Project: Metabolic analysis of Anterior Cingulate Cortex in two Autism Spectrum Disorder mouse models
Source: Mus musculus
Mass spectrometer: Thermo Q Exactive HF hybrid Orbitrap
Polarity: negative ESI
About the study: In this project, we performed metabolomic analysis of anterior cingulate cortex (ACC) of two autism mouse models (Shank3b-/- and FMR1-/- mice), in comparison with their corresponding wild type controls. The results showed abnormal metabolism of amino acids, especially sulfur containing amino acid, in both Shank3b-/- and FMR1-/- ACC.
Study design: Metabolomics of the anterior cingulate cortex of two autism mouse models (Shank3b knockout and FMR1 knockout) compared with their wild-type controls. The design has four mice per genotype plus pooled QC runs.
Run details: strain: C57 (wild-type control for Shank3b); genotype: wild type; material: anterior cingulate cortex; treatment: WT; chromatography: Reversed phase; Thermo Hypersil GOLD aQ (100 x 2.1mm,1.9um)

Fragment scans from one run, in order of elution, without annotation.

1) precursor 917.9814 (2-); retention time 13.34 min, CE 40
pico 1544.8754 intens. 18.7
pico 917.9899 intens. 100.0
pico 380.8916 intens. 13.1
pico 302.2806 intens. 14.0
pico 290.0879 intens. 22.2
pico 247.0958 intens. 15.9
pico 219.4079 intens. 13.5
pico 204.7638 intens. 16.5
pico 192.9525 intens. 13.6
pico 140.4958 intens. 14.1
pico 134.5191 intens. 11.2
pico 134.3874 intens. 12.2

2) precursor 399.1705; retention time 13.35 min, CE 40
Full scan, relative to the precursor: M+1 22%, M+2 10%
pico 399.1704 intens. 11.8
pico 383.1384 intens. 1.6
pico 381.1596 intens. 3.6
pico 363.1488 intens. 1.5
pico 302.2783 intens. 2.3
pico 172.9584 intens. 7.9
pico 155.9476 intens. 1.4
pico 154.9856 intens. 1.0
pico 154.9478 intens. 100.0
pico 154.9171 intens. 1.3

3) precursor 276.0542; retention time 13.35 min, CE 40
pico 276.0542 intens. 37.8
pico 261.8621 intens. 15.8
pico 258.0438 intens. 11.4
pico 233.0452 intens. 8.5
pico 232.0469 intens. 18.7
pico 207.9827 intens. 8.6
pico 145.0295 intens. 36.7
pico 144.0332 intens. 27.5
pico 143.9255 intens. 8.8
pico 142.9251 intens. 14.0
pico 132.0126 intens. 8.6
pico 131.0139 intens. 100.0
pico 130.0172 intens. 78.3
pico 91.0010 intens. 8.5

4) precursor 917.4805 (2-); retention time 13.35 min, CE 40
pico 1714.8800 intens. 22.2
pico 917.4871 intens. 100.0
pico 812.8331 intens. 18.5
pico 702.6866 intens. 21.5
pico 397.1573 intens. 21.8
pico 311.3335 intens. 21.8
pico 302.2929 intens. 55.0
pico 290.0876 intens. 30.6
pico 208.6721 intens. 31.9
pico 141.0405 intens. 17.6
pico 137.2387 intens. 22.3

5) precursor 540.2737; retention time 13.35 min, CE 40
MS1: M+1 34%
pico 540.2743 intens. 100.0
pico 343.2241 intens. 64.7
pico 302.3036 intens. 76.1
pico 209.0237 intens. 53.8
pico 123.1422 intens. 45.4
pico 78.9593 intens. 78.0

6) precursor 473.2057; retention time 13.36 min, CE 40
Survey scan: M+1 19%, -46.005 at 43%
pico 258.5190 intens. 100.0
pico 70.6705 intens. 94.4
pico 53.8153 intens. 91.0

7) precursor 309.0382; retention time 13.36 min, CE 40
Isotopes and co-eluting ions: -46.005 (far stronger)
pico 291.0289 intens. 90.6
pico 177.0173 intens. 100.0
pico 154.1151 intens. 61.7
pico 142.9254 intens. 63.4
pico 56.0584 intens. 69.2

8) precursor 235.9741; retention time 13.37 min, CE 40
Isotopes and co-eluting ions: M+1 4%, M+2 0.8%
pico 235.9744 intens. 4.3
pico 208.9503 intens. 2.6
pico 191.9844 intens. 8.1
pico 60.0173 intens. 2.1
pico 59.0140 intens. 100.0

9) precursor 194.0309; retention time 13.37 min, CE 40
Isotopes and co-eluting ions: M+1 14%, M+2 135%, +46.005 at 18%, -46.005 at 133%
pico 183.7979 intens. 43.5
pico 139.1729 intens. 47.7
pico 130.0179 intens. 70.8
pico 59.0141 intens. 100.0

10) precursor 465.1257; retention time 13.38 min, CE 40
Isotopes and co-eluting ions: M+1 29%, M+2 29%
pico 465.1261 intens. 45.3
pico 389.7802 intens. 28.1
pico 302.2847 intens. 100.0
pico 116.9292 intens. 47.4
pico 57.9583 intens. 25.0

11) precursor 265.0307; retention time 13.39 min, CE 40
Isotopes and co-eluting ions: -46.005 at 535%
pico 265.0321 intens. 27.5
pico 247.0192 intens. 9.0
pico 221.0230 intens. 26.4
pico 142.9257 intens. 7.9
pico 133.0094 intens. 100.0
pico 131.0142 intens. 23.3

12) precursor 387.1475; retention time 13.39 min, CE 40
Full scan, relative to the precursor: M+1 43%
pico 387.1480 intens. 63.3
pico 343.1417 intens. 35.0
pico 302.2813 intens. 19.5
pico 241.8594 intens. 18.4
pico 116.9286 intens. 100.0
pico 113.9508 intens. 19.8
pico 63.0017 intens. 16.5

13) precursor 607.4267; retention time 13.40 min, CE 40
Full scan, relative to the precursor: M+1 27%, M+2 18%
pico 340.0191 intens. 59.6
pico 229.2309 intens. 65.5
pico 130.9975 intens. 60.3
pico 59.0141 intens. 100.0

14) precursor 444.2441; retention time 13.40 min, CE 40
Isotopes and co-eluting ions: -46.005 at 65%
pico 444.2466 intens. 100.0
pico 376.3666 intens. 34.6
pico 372.7398 intens. 32.5
pico 302.3055 intens. 97.7
pico 239.9958 intens. 32.1
pico 175.0533 intens. 33.7
pico 115.8922 intens. 34.3
pico 84.1105 intens. 30.8
pico 83.0033 intens. 34.4
pico 80.9707 intens. 37.2

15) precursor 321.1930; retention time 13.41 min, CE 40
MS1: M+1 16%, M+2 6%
pico 321.1929 intens. 100.0
pico 305.1618 intens. 6.3
pico 304.1828 intens. 1.9
pico 303.1823 intens. 41.5
pico 287.1513 intens. 5.9
pico 152.9684 intens. 3.9
pico 150.9893 intens. 8.6
pico 149.0099 intens. 1.6
pico 136.9733 intens. 2.8
pico 134.9943 intens. 3.8
pico 94.9809 intens. 8.6
pico 93.0014 intens. 1.9
pico 76.9703 intens. 45.6
pico 74.9911 intens. 4.5

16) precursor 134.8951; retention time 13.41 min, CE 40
pico 134.8950 intens. 100.0
pico 99.9260 intens. 6.3

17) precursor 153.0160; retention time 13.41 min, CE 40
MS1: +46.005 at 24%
pico 153.0161 intens. 15.4
pico 133.0097 intens. 100.0
pico 82.4301 intens. 3.9
pico 79.9785 intens. 4.2

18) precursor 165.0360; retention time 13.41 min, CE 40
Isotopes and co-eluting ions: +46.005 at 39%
pico 149.0096 intens. 23.6
pico 145.0298 intens. 100.0
pico 118.9266 intens. 23.9
pico 106.8726 intens. 23.9

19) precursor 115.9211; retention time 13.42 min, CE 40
pico 115.9210 intens. 100.0
pico 100.9262 intens. 1.3
pico 99.9260 intens. 39.4

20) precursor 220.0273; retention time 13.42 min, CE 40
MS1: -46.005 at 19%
pico 220.0272 intens. 100.0
pico 202.8517 intens. 2.5
pico 202.0180 intens. 3.8
pico 200.0227 intens. 1.7
pico 177.0159 intens. 1.8
pico 175.9530 intens. 1.6
pico 143.9255 intens. 3.9
pico 118.9257 intens. 1.6
pico 117.9291 intens. 2.9
pico 89.0027 intens. 9.0
pico 88.0059 intens. 6.3
pico 87.0065 intens. 2.1

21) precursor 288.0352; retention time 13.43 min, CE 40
pico 288.0359 intens. 100.0
pico 187.9356 intens. 9.1
pico 142.9256 intens. 16.0
pico 129.9171 intens. 7.8

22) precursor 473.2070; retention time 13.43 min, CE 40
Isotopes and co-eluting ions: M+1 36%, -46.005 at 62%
pico 416.0526 intens. 30.3
pico 302.2812 intens. 100.0
pico 267.7299 intens. 30.9
pico 205.2347 intens. 31.8

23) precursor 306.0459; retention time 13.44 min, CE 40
pico 306.0457 intens. 22.8
pico 302.2816 intens. 13.7
pico 289.0298 intens. 10.9
pico 288.0357 intens. 100.0
pico 244.0291 intens. 7.3
pico 229.9670 intens. 6.2
pico 208.9786 intens. 6.9
pico 175.0208 intens. 71.4
pico 174.0246 intens. 75.2
pico 131.0139 intens. 19.6
pico 130.0175 intens. 13.0
pico 105.8869 intens. 6.8

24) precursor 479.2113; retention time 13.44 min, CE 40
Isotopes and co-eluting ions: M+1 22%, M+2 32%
pico 479.2112 intens. 100.0
pico 342.0318 intens. 50.1
pico 222.8543 intens. 43.6
pico 157.8168 intens. 50.0
pico 117.0291 intens. 51.7

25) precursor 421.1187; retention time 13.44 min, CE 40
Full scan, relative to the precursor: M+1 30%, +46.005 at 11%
pico 421.1198 intens. 100.0
pico 406.0927 intens. 20.1
pico 302.2844 intens. 36.6
pico 297.8393 intens. 15.3
pico 251.9225 intens. 36.7
pico 247.2543 intens. 13.0
pico 237.8711 intens. 26.0
pico 212.7533 intens. 13.4
pico 208.8959 intens. 20.5
pico 99.9260 intens. 12.2

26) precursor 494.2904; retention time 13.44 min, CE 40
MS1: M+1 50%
pico 494.2904 intens. 33.8
pico 302.3067 intens. 84.9
pico 297.2440 intens. 100.0
pico 249.1779 intens. 28.8
pico 237.1825 intens. 27.9
pico 228.9638 intens. 28.5
pico 222.1775 intens. 26.1
pico 116.9373 intens. 26.3
pico 58.9891 intens. 28.8

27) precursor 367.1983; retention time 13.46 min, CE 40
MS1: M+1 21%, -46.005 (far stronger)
pico 302.2906 intens. 26.5
pico 241.2007 intens. 26.7
pico 112.9377 intens. 73.2
pico 80.9654 intens. 100.0

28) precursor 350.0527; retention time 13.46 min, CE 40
pico 332.0417 intens. 81.6
pico 283.7154 intens. 58.7
pico 218.0310 intens. 100.0
pico 81.9867 intens. 44.6

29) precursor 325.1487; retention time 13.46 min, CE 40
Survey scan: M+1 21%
pico 325.1480 intens. 100.0
pico 307.1576 intens. 4.7
pico 307.1426 intens. 5.2
pico 281.2245 intens. 7.8
pico 261.1873 intens. 11.0
pico 177.0315 intens. 5.8
pico 116.0638 intens. 5.1
pico 54.0714 intens. 5.6

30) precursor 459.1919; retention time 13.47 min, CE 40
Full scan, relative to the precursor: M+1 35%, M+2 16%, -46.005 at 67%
pico 440.0988 intens. 24.7
pico 399.1682 intens. 31.1
pico 320.7086 intens. 22.8
pico 302.3089 intens. 23.4
pico 154.9477 intens. 100.0
pico 106.9545 intens. 23.1

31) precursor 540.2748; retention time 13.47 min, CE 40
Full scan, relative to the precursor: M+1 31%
pico 510.0076 intens. 89.5
pico 291.1389 intens. 90.0
pico 281.2851 intens. 100.0
pico 202.9756 intens. 77.7
pico 125.9936 intens. 89.5
pico 86.0492 intens. 78.0
pico 78.9596 intens. 88.7
pico 53.9577 intens. 79.9

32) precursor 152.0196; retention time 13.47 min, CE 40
pico 152.0196 intens. 16.6
pico 133.0097 intens. 38.8
pico 132.0134 intens. 100.0
pico 95.8198 intens. 6.8
pico 50.8568 intens. 7.6

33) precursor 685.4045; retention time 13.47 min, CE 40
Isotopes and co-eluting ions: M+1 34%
pico 477.3943 intens. 98.6
pico 477.3208 intens. 100.0
pico 316.8535 intens. 78.0
pico 99.4772 intens. 68.6
pico 93.5143 intens. 74.4
pico 58.6446 intens. 83.2
pico 56.5415 intens. 76.4

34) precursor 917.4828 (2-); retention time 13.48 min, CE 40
pico 1619.5604 intens. 14.6
pico 1544.8564 intens. 17.6
pico 1389.5713 intens. 14.6
pico 917.4841 intens. 100.0
pico 444.2845 intens. 13.4
pico 334.0703 intens. 13.5
pico 290.0909 intens. 19.4
pico 274.1481 intens. 12.0
pico 183.6301 intens. 12.3
pico 161.1256 intens. 13.8

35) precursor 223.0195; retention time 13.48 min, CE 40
pico 223.0202 intens. 100.0
pico 195.1784 intens. 11.6
pico 179.0117 intens. 11.7
pico 74.9910 intens. 10.7
pico 73.9919 intens. 9.5

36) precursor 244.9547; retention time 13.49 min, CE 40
pico 244.9553 intens. 45.3
pico 214.9432 intens. 1.9
pico 143.9257 intens. 8.3
pico 142.9253 intens. 100.0
pico 141.9288 intens. 1.9
pico 132.9337 intens. 1.5

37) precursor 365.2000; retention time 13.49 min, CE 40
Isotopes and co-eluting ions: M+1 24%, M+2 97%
pico 365.2002 intens. 27.8
pico 302.3015 intens. 25.3
pico 174.6664 intens. 19.1
pico 120.9776 intens. 100.0
pico 91.3709 intens. 18.6
pico 82.8511 intens. 18.7
pico 60.3313 intens. 17.3
pico 53.6419 intens. 20.9

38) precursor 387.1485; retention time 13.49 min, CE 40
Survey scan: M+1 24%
pico 387.1483 intens. 46.8
pico 356.2152 intens. 17.3
pico 343.1416 intens. 41.6
pico 302.2999 intens. 20.3
pico 273.0506 intens. 16.5
pico 116.9290 intens. 100.0
pico 101.8605 intens. 13.2
pico 101.1348 intens. 15.7

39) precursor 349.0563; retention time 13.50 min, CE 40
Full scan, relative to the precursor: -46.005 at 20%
pico 218.0338 intens. 100.0
pico 149.1252 intens. 78.4
pico 131.8810 intens. 87.6
pico 124.1513 intens. 69.9

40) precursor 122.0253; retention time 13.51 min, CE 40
pico 122.0249 intens. 76.2
pico 108.9963 intens. 28.1
pico 94.0298 intens. 100.0
pico 66.0352 intens. 49.0

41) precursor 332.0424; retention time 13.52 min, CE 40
pico 332.0408 intens. 83.4
pico 314.0292 intens. 31.1
pico 288.0356 intens. 49.0
pico 214.0350 intens. 25.3
pico 176.9061 intens. 22.4
pico 142.9254 intens. 100.0
pico 78.0626 intens. 26.3
pico 71.8787 intens. 24.5

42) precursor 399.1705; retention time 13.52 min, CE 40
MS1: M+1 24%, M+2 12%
pico 399.1699 intens. 10.1
pico 383.1394 intens. 1.8
pico 381.1594 intens. 3.4
pico 363.1515 intens. 1.2
pico 302.2969 intens. 2.1
pico 172.9579 intens. 6.6
pico 172.9422 intens. 1.2
pico 154.9478 intens. 100.0
pico 154.9164 intens. 1.4

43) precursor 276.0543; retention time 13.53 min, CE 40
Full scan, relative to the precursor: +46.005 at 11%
pico 276.0560 intens. 46.8
pico 261.8595 intens. 11.8
pico 258.0453 intens. 13.6
pico 232.0450 intens. 19.4
pico 145.0299 intens. 46.4
pico 144.0332 intens. 35.3
pico 142.9248 intens. 19.9
pico 131.0140 intens. 100.0
pico 130.0176 intens. 77.6
pico 96.0064 intens. 10.3

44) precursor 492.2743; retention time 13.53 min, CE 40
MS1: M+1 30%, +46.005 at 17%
pico 295.2284 intens. 100.0
pico 164.9885 intens. 20.2
pico 88.5054 intens. 20.9
pico 73.0618 intens. 18.2

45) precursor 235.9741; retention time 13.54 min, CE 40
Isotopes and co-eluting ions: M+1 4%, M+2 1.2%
pico 235.9738 intens. 4.7
pico 208.9510 intens. 2.8
pico 191.9845 intens. 7.0
pico 60.0175 intens. 1.6
pico 59.0140 intens. 100.0

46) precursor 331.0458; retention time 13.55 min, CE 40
pico 331.0455 intens. 25.6
pico 302.2993 intens. 27.9
pico 287.0384 intens. 26.6
pico 263.7989 intens. 22.2
pico 197.7802 intens. 18.6
pico 142.9252 intens. 100.0
pico 128.0246 intens. 20.5

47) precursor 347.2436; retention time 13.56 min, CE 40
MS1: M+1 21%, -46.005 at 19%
pico 343.7543 intens. 63.0
pico 321.1964 intens. 54.6
pico 304.0523 intens. 53.3
pico 302.3067 intens. 79.3
pico 302.2744 intens. 77.9
pico 292.2991 intens. 52.0
pico 274.7820 intens. 52.3
pico 142.9261 intens. 100.0
pico 92.8699 intens. 48.6
pico 59.9083 intens. 48.9

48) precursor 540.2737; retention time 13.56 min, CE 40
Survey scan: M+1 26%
pico 540.2727 intens. 75.6
pico 355.2569 intens. 70.7
pico 301.1263 intens. 63.5
pico 300.1356 intens. 65.7
pico 172.9441 intens. 59.6
pico 112.1451 intens. 61.4
pico 78.9591 intens. 100.0

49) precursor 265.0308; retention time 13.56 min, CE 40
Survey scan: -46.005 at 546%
pico 265.0322 intens. 19.6
pico 247.0202 intens. 5.6
pico 221.0244 intens. 20.4
pico 142.9249 intens. 4.6
pico 133.0096 intens. 79.7
pico 131.0138 intens. 14.3
pico 129.9012 intens. 5.2
pico 96.9603 intens. 100.0
pico 66.9373 intens. 3.3

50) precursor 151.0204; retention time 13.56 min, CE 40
pico 151.0226 intens. 6.0
pico 136.0171 intens. 13.4
pico 132.0138 intens. 20.5
pico 131.0141 intens. 100.0
pico 118.9000 intens. 5.3
pico 53.9684 intens. 4.5

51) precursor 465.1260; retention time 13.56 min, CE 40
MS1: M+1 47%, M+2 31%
pico 465.1274 intens. 79.1
pico 421.1196 intens. 49.1
pico 306.8177 intens. 25.4
pico 302.2807 intens. 42.9
pico 258.1350 intens. 25.2
pico 241.0335 intens. 22.3
pico 116.9291 intens. 100.0
pico 99.9263 intens. 29.2
pico 59.9537 intens. 21.8

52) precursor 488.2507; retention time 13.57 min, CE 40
pico 488.2481 intens. 53.3
pico 465.9777 intens. 44.7
pico 302.2923 intens. 100.0
pico 144.7816 intens. 40.4
pico 124.6711 intens. 39.7
pico 121.6745 intens. 46.2
pico 84.3463 intens. 40.8
pico 57.7916 intens. 36.0
pico 50.7768 intens. 38.5

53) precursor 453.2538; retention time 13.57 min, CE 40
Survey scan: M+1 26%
pico 253.2298 intens. 46.2
pico 153.6043 intens. 48.9
pico 129.9014 intens. 50.0
pico 125.4643 intens. 43.5
pico 121.2833 intens. 46.3
pico 99.5568 intens. 52.9
pico 91.3664 intens. 42.9
pico 69.4709 intens. 51.9
pico 60.3926 intens. 42.2
pico 59.0138 intens. 100.0
pico 56.6558 intens. 46.5
pico 56.4488 intens. 45.6

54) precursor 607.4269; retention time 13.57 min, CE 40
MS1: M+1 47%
pico 547.4079 intens. 43.6
pico 541.7583 intens. 36.3
pico 460.2013 intens. 35.3
pico 310.1476 intens. 42.2
pico 59.0141 intens. 100.0

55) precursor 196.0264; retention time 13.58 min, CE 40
pico 176.0193 intens. 77.4
pico 152.8651 intens. 26.4
pico 133.0099 intens. 60.1
pico 132.0134 intens. 100.0
pico 125.9624 intens. 26.4
pico 64.8945 intens. 29.4
pico 59.0141 intens. 67.7

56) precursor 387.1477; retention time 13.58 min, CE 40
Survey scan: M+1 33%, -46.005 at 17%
pico 387.1483 intens. 50.3
pico 343.1388 intens. 34.4
pico 302.2805 intens. 18.2
pico 177.9001 intens. 8.8
pico 116.9289 intens. 100.0

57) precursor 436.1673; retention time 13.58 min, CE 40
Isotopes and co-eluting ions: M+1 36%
pico 325.0489 intens. 79.4
pico 302.2717 intens. 100.0
pico 80.9653 intens. 39.4

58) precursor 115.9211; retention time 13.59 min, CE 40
pico 115.9210 intens. 100.0
pico 100.9262 intens. 1.0
pico 99.9261 intens. 40.3
pico 99.9058 intens. 0.5

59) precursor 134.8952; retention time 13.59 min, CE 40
pico 134.8950 intens. 100.0
pico 120.9775 intens. 0.6
pico 117.9186 intens. 0.8
pico 108.8440 intens. 0.5
pico 99.9261 intens. 5.4

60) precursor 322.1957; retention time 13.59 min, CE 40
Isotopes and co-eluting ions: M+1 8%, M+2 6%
pico 322.1948 intens. 100.0
pico 306.1628 intens. 8.2
pico 305.1578 intens. 5.5
pico 304.1843 intens. 40.0
pico 302.2898 intens. 2.4
pico 288.1516 intens. 6.7
pico 152.9688 intens. 3.3
pico 151.9896 intens. 4.8
pico 150.9892 intens. 5.2
pico 142.9252 intens. 2.7
pico 94.9809 intens. 8.2
pico 77.9698 intens. 9.4
pico 76.9703 intens. 34.3
pico 74.9909 intens. 3.8
